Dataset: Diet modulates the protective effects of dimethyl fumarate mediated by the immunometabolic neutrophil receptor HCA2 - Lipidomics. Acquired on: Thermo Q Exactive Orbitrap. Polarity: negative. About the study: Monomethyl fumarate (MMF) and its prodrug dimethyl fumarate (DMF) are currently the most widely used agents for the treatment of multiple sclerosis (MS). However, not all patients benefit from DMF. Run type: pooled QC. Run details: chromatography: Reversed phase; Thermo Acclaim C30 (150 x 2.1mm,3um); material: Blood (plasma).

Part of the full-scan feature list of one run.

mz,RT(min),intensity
564.331,4.05,1.4e5
1129.666,4.05,1.4e5
608.265,4.05,1.3e5
1253.714,4.05,1.1e5
736.274,4.05,1.0e5
1243.674,4.05,9.9e4
816.540,4.05,8.9e4
1445.677,4.05,7.9e4
782.280,4.05,6.0e4
309.279,4.05,5.8e4
738.276,4.05,4.8e4
1431.663,4.08,3.6e5
773.328,4.08,2.6e5
935.347,4.08,2.3e5
957.328,4.08,1.9e5
606.303,4.08,1.8e5
1071.660,4.08,1.2e5
1355.645,4.08,1.2e5
1207.636,4.08,1.1e5
1004.678,4.08,1.1e5
830.284,4.08,9.8e4
786.341,4.08,8.9e4
1185.729,4.08,8.7e4
653.340,4.08,8.0e4
1140.654,4.08,7.5e4
1448.661,4.08,6.9e4
1072.325,4.08,6.9e4
990.305,4.08,5.7e4
908.301,4.12,2.9e5
976.288,4.12,2.1e5
762.296,4.12,1.4e5
1093.305,4.12,1.3e5
966.259,4.12,7.7e4
537.416,4.12,7.0e4
922.318,4.12,6.6e4
616.284,4.12,6.3e4
696.306,4.12,6.3e4
834.296,4.12,6.0e4
506.325,4.12,5.7e4
789.315,4.12,5.6e4
